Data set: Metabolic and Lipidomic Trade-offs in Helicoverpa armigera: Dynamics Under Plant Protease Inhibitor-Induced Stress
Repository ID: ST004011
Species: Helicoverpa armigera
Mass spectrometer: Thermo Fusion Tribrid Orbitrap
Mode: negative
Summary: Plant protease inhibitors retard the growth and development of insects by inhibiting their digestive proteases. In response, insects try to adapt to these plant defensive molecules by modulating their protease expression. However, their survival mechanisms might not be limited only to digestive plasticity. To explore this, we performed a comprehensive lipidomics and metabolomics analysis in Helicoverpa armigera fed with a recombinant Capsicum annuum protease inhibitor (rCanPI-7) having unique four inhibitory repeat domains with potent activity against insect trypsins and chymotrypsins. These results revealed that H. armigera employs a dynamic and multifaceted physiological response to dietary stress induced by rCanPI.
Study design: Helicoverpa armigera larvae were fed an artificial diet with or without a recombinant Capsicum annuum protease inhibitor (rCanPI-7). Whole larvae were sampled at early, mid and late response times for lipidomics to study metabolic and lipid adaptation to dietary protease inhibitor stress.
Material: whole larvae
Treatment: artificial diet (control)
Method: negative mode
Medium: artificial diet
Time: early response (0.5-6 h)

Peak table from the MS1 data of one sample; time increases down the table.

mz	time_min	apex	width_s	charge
449.255	0.96	1.6e4	13	-
373.223	0.96	1.5e4	20	-
276.937	0.96	1.5e4	9	-
630.362	0.96	1.4e4	9	-
489.217	0.96	1.3e4	11	-
414.250	0.96	1.3e4	20	-
327.230	0.96	1.3e4	9	-
459.224	0.96	1.2e4	11	-
295.191	0.96	1.1e4	30	-
329.257	0.96	9.5e3	9	-
392.229	0.96	8.8e3	7	-
428.151	0.96	8.7e3	9	-
270.171	0.96	8.6e3	14	-
521.297	0.99	8.7e4	13	1
331.113	0.99	7.0e4	20	1
457.245	0.99	5.3e4	11	1
312.081	0.99	5.0e4	20	1
449.231	0.99	4.9e4	14	1
395.255	0.99	3.9e4	13	1
407.221	0.99	3.6e4	11	1
291.197	0.99	3.2e4	14	1
465.208	0.99	2.8e4	14	-
353.197	0.99	2.6e4	16	-
611.285	0.99	2.4e4	16	1
429.159	0.99	1.3e4	11	-
715.501	0.99	1.2e4	7	-
473.240	0.99	1.2e4	18	-
479.265	0.99	1.1e4	13	-
511.268	0.99	1.0e4	7	-
390.242	0.99	1.0e4	11	-
387.192	0.99	9.9e3	14	-
543.280	0.99	9.5e3	12	-
310.066	0.99	9.1e3	16	-
574.273	0.99	9.0e3	9	-
253.145	1.02	4.3e4	12	-
313.202	1.02	4.1e4	18	1
540.329	1.02	3.5e4	11	-
357.265	1.02	2.7e4	14	-
373.179	1.02	2.3e4	9	-
309.171	1.02	2.1e4	41	-
447.216	1.02	2.0e4	12	-
281.176	1.02	2.0e4	16	-
325.213	1.02	1.5e4	20	-
325.163	1.02	1.4e4	11	-
600.353	1.02	1.4e4	9	-
477.074	1.02	1.1e4	12	-
497.303	1.02	1.1e4	9	-
296.187	1.02	1.1e4	21	-
514.248	1.02	1.0e4	9	-
370.260	1.02	8.9e3	7	-
439.270	1.02	8.4e3	20	-
402.286	1.05	5.2e4	12	1
374.245	1.05	5.2e4	9	1
343.249	1.05	2.8e4	12	1
222.050	1.05	2.2e4	23	-
545.243	1.05	1.9e4	20	-
353.233	1.05	1.4e4	34	-
273.207	1.05	1.4e4	11	-
513.172	1.05	1.2e4	14	-
516.264	1.05	1.0e4	12	-
497.081	1.05	9.4e3	14	-
329.047	1.08	8.0e4	9	-
421.237	1.08	6.3e4	18	1
399.202	1.08	6.0e4	18	1
262.075	1.08	5.7e4	11	1
471.062	1.08	5.6e4	9	1
467.265	1.08	4.1e4	11	1
369.240	1.08	1.9e4	21	-
648.314	1.08	1.7e4	11	-
355.249	1.08	1.7e4	25	-
266.076	1.08	1.5e4	27	-
532.233	1.08	1.5e4	9	-
339.217	1.08	1.4e4	25	-
448.255	1.08	1.3e4	18	-
392.257	1.08	1.2e4	11	-
261.067	1.08	1.2e4	7	-
401.995	1.08	1.2e4	20	-
533.196	1.08	1.1e4	9	-
465.249	1.08	1.0e4	7	-
646.298	1.08	9.8e3	9	-
437.241	1.08	9.5e3	7	-
585.040	1.08	9.3e3	9	-
395.980	1.08	9.0e3	18	-
457.281	1.11	8.7e4	11	1
550.314	1.11	6.9e4	11	1
485.276	1.11	6.9e4	11	1
477.307	1.11	3.7e4	12	1
659.261	1.11	3.6e4	20	1
531.281	1.11	2.9e4	9	-
297.207	1.11	2.4e4	21	-
542.345	1.11	1.9e4	11	-
523.311	1.11	1.4e4	9	-
346.177	1.11	1.4e4	9	-
463.232	1.11	1.3e4	11	-
373.998	1.11	1.1e4	16	-
515.286	1.11	1.1e4	7	-
471.260	1.11	1.1e4	41	-
416.883	1.11	1.0e4	16	-
296.148	1.11	9.4e3	7	-
458.240	1.14	3.6e4	11	1
555.227	1.14	2.4e4	11	-
480.260	1.14	2.3e4	11	-
523.157	1.14	2.2e4	11	-
311.210	1.14	1.9e4	25	-
387.239	1.14	1.6e4	11	-
509.237	1.14	1.5e4	11	-
497.313	1.14	1.3e4	18	-
484.871	1.14	1.2e4	18	-
441.986	1.14	1.1e4	21	-
348.896	1.14	1.0e4	21	-
327.993	1.14	1.0e4	14	-
423.252	1.17	7.6e4	11	1
404.208	1.17	6.2e4	14	1
419.221	1.17	5.7e4	14	1
567.258	1.17	3.8e4	12	1
543.227	1.17	3.2e4	14	1
267.114	1.17	2.6e4	9	-
387.275	1.17	2.3e4	14	-
707.474	1.17	1.9e4	11	-
547.258	1.17	1.9e4	14	1
446.240	1.17	1.8e4	14	-
450.271	1.17	1.6e4	16	-
351.218	1.17	1.6e4	12	-
301.157	1.17	1.5e4	11	-
385.260	1.17	1.4e4	20	-
358.024	1.17	1.4e4	14	-
264.934	1.17	1.4e4	32	-
501.270	1.17	1.3e4	20	-
290.037	1.17	1.3e4	23	-
283.137	1.17	1.3e4	11	-
499.255	1.17	1.3e4	23	-
383.244	1.17	1.2e4	27	-
511.156	1.17	1.1e4	12	-
298.247	1.17	9.3e3	34	-
686.476	1.17	8.6e3	14	-
299.223	1.20	3.6e4	12	1
492.237	1.20	3.0e4	14	-
515.186	1.20	2.5e4	23	-
503.286	1.20	1.9e4	20	-
408.958	1.20	1.5e4	12	-
488.274	1.20	1.5e4	14	-
499.328	1.20	1.4e4	21	-
699.506	1.20	1.3e4	14	-
613.300	1.20	1.3e4	11	-
427.270	1.20	1.1e4	14	-
583.173	1.20	1.1e4	19	-
389.210	1.20	9.4e3	9	-
447.198	1.23	7.1e4	19	-
395.184	1.23	6.3e4	19	1
475.210	1.23	6.2e4	9	-
494.289	1.23	5.3e4	14	1
521.216	1.23	5.1e4	9	1
582.342	1.23	5.1e4	12	-
513.091	1.23	3.9e4	11	-
545.162	1.23	3.8e4	11	-
410.140	1.23	3.8e4	21	-
463.172	1.23	3.6e4	16	1
540.248	1.23	3.5e4	9	1
697.409	1.23	3.1e4	9	-
470.195	1.23	2.5e4	9	-
531.159	1.23	2.0e4	18	-
645.435	1.23	1.9e4	18	1
387.286	1.23	1.7e4	9	-
599.147	1.23	1.5e4	14	-
453.250	1.23	1.2e4	12	-
335.223	1.23	1.1e4	16	-
505.221	1.23	1.0e4	11	-
396.240	1.23	9.6e3	20	-
386.021	1.23	9.6e3	21	-
369.181	1.23	9.2e3	19	-
556.262	1.23	8.6e3	18	-
311.213	1.26	5.1e4	25	1
411.148	1.26	4.8e4	16	-
448.174	1.26	3.9e4	11	-
559.262	1.26	3.3e4	16	1
357.228	1.26	3.2e4	16	1
507.248	1.26	2.7e4	12	-
263.165	1.26	2.4e4	9	-
575.235	1.26	1.9e4	12	-
311.237	1.26	1.7e4	19	-
499.171	1.26	1.7e4	9	-
441.181	1.26	1.4e4	23	-
745.223	1.26	1.3e4	12	-
643.223	1.26	1.2e4	14	-
389.254	1.26	1.2e4	23	-
254.176	1.26	1.0e4	9	-
600.338	1.26	9.5e3	18	-
396.200	1.26	8.9e3	16	-
568.210	1.26	8.6e3	7	-
623.453	1.29	7.6e4	18	1
677.235	1.29	1.9e4	14	1
365.150	1.29	1.9e4	11	1
333.135	1.29	1.8e4	12	-
535.313	1.29	1.6e4	11	-
417.169	1.29	1.4e4	9	-
309.154	1.29	1.3e4	18	-
549.233	1.29	1.0e4	12	-
440.151	1.29	1.0e4	14	-
797.237	1.29	9.9e3	14	-
355.122	1.29	8.9e3	11	-
255.197	1.29	8.9e3	16	-
319.145	1.32	8.3e4	12	1
661.261	1.32	8.2e4	16	1
456.146	1.32	4.8e4	16	1
510.284	1.32	2.9e4	16	1
699.425	1.32	2.5e4	9	-
729.249	1.32	2.4e4	12	1
394.145	1.32	2.2e4	19	-
459.263	1.32	2.1e4	12	-
422.231	1.32	2.0e4	12	-
469.317	1.32	1.9e4	25	-
423.273	1.32	1.8e4	12	-
448.201	1.32	1.5e4	19	-
423.304	1.32	1.5e4	12	-
418.223	1.32	1.5e4	14	-
685.261	1.32	1.5e4	18	-
363.254	1.32	1.1e4	12	-
518.230	1.32	1.1e4	11	-
564.235	1.32	1.1e4	19	-
481.245	1.32	1.0e4	14	-
474.263	1.35	8.4e4	12	1
540.235	1.35	5.8e4	16	1
347.199	1.35	5.0e4	19	1
311.234	1.35	4.0e4	11	-
312.068	1.35	3.9e4	12	-
608.222	1.35	2.5e4	16	-
288.226	1.35	2.0e4	19	-
607.422	1.35	1.7e4	11	-
627.249	1.35	1.7e4	14	-
579.394	1.35	1.6e4	9	-
641.464	1.35	1.6e4	32	1
505.302	1.35	1.5e4	19	-
523.320	1.35	1.5e4	19	-
479.302	1.35	1.3e4	19	-
624.196	1.35	1.2e4	18	-
676.210	1.35	1.2e4	18	-
721.447	1.35	1.2e4	7	-
409.271	1.35	9.4e3	19	-
609.383	1.35	9.2e3	7	-
509.169	1.35	9.1e3	25	-
371.280	1.35	8.9e3	18	-
313.249	1.38	7.1e4	11	1
384.276	1.38	5.0e4	16	1
647.451	1.38	4.5e4	11	1
313.224	1.38	4.1e4	12	-
425.266	1.38	4.0e4	16	1
611.399	1.38	3.7e4	11	1
396.161	1.38	3.0e4	14	-
398.255	1.38	2.9e4	18	-
702.471	1.38	2.5e4	9	1
560.300	1.38	1.6e4	21	-
468.308	1.38	1.6e4	12	-
506.252	1.38	1.4e4	16	-
556.209	1.38	1.4e4	18	-
586.240	1.38	1.2e4	14	-
715.439	1.38	1.1e4	11	-
703.537	1.38	1.1e4	7	-
403.270	1.38	8.4e3	9	-
397.200	1.41	7.8e4	14	1
435.296	1.41	6.7e4	12	1
704.486	1.41	6.3e4	9	1
413.164	1.41	5.9e4	12	-
465.187	1.41	4.9e4	12	1
365.140	1.41	4.2e4	16	1
453.322	1.41	3.8e4	14	1
376.234	1.41	3.4e4	12	-
382.260	1.41	3.0e4	18	1
398.216	1.41	2.6e4	11	-
490.290	1.41	2.5e4	12	-
601.163	1.41	2.4e4	12	-
717.454	1.41	2.3e4	9	1
473.221	1.41	1.9e4	11	-
314.230	1.41	1.9e4	18	-
665.441	1.41	1.5e4	9	-
271.192	1.41	1.4e4	19	-
468.237	1.41	1.4e4	14	-
854.481	1.41	1.4e4	9	-
555.354	1.41	1.2e4	18	-
469.243	1.41	1.1e4	37	-
433.197	1.41	1.1e4	12	-
498.253	1.41	1.1e4	19	-
436.282	1.41	1.0e4	16	-
495.204	1.41	1.0e4	12	-
548.229	1.41	1.0e4	9	-
411.215	1.41	9.8e3	12	-
345.184	1.41	9.1e3	14	-
439.166	1.41	9.0e3	9	-
633.381	1.41	8.7e3	9	-
564.292	1.41	8.5e3	12	-
267.197	1.44	5.9e4	16	1
371.197	1.44	3.4e4	14	1
585.189	1.44	2.9e4	16	-
443.196	1.44	2.5e4	12	-
472.247	1.44	2.3e4	16	-
458.161	1.44	2.3e4	14	-
377.195	1.44	1.9e4	16	-
391.226	1.44	1.8e4	18	-
313.221	1.44	1.7e4	14	-
439.184	1.44	1.6e4	12	-
359.244	1.44	1.6e4	14	-
433.128	1.44	1.5e4	14	-
426.217	1.44	1.5e4	11	-
532.268	1.44	1.4e4	14	-
558.277	1.44	1.3e4	16	-
683.511	1.44	1.3e4	9	-
496.305	1.44	1.3e4	12	-
313.258	1.44	1.3e4	14	-
785.442	1.44	1.2e4	7	-
647.159	1.44	1.0e4	11	-
700.455	1.44	9.6e3	7	-
507.172	1.44	9.6e3	14	-
549.274	1.44	8.9e3	9	-
517.201	1.47	6.1e4	14	1
412.156	1.47	4.8e4	18	-
313.253	1.47	3.6e4	11	-
533.175	1.47	3.1e4	14	1
272.036	1.47	2.2e4	11	-
511.184	1.47	1.8e4	14	-
502.258	1.47	1.6e4	14	-
653.176	1.47	1.5e4	12	-
419.230	1.47	1.3e4	12	-
345.210	1.47	1.2e4	21	-
669.150	1.47	1.2e4	19	-
451.270	1.47	1.2e4	11	-
260.874	1.47	1.0e4	35	-
683.258	1.47	1.0e4	23	-
450.298	1.47	9.2e3	12	-
394.296	1.47	9.2e3	11	-
426.322	1.47	8.8e3	18	-
459.250	1.47	8.8e3	9	-
431.265	1.50	8.4e4	14	1
301.238	1.50	2.1e4	12	-
525.334	1.50	1.6e4	26	1
454.130	1.50	1.1e4	18	-
579.172	1.50	1.0e4	16	-
529.247	1.50	1.0e4	11	-
409.132	1.50	9.2e3	21	-
721.164	1.50	9.1e3	12	-
582.342	1.53	5.4e4	11	1
316.947	1.53	5.1e4	12	-
248.960	1.53	3.3e4	16	-
516.273	1.53	2.6e4	12	1
386.291	1.53	2.2e4	14	-
421.237	1.53	1.9e4	14	-
394.891	1.53	1.8e4	12	-
242.944	1.53	1.6e4	14	-
446.906	1.53	1.6e4	11	-
268.779	1.53	1.5e4	55	-
536.884	1.53	1.4e4	11	-
462.879	1.53	1.3e4	11	-
530.867	1.53	1.2e4	14	-
516.235	1.53	1.1e4	12	-
326.904	1.53	1.0e4	18	-
369.265	1.53	9.2e3	9	-
426.012	1.53	9.1e3	32	-
403.226	1.55	5.3e4	16	1
448.247	1.55	3.9e4	12	1
384.935	1.55	3.4e4	11	-
378.918	1.55	2.3e4	12	-
452.923	1.55	2.0e4	12	-
468.897	1.55	2.0e4	16	-
432.260	1.55	1.8e4	16	-
310.931	1.55	1.8e4	12	-
481.317	1.55	1.8e4	25	1
400.909	1.55	1.7e4	16	-
332.922	1.55	1.7e4	37	-
520.910	1.55	1.5e4	9	-
604.288	1.55	1.4e4	16	-
450.263	1.55	1.4e4	16	-
430.245	1.55	1.3e4	16	-
491.242	1.55	1.1e4	19	-
514.893	1.55	9.4e3	11	-
484.871	1.55	8.9e3	9	-
493.290	1.58	5.4e4	9	-
275.169	1.58	5.4e4	12	1
619.289	1.58	4.1e4	17	1
317.212	1.58	3.7e4	12	1
427.318	1.58	2.9e4	19	-
815.226	1.58	2.6e4	11	-
867.239	1.58	2.5e4	7	-
323.169	1.58	1.9e4	19	-
561.277	1.58	1.8e4	9	-
553.338	1.58	1.5e4	19	-
361.200	1.58	1.2e4	7	-
636.316	1.58	1.1e4	14	1
376.262	1.58	8.5e3	9	-
431.220	1.61	5.3e4	12	1
799.252	1.61	4.7e4	11	1
679.251	1.61	4.0e4	12	1
1191.586	1.61	3.5e4	12	1
747.238	1.61	2.7e4	11	-
256.192	1.61	2.6e4	14	-
653.248	1.61	2.1e4	11	-
725.248	1.61	2.0e4	21	-
447.143	1.61	1.7e4	23	-
793.235	1.61	1.5e4	11	-
557.273	1.61	1.4e4	16	-
721.236	1.61	1.2e4	7	-
275.202	1.61	1.2e4	9	-
527.231	1.61	1.2e4	9	-
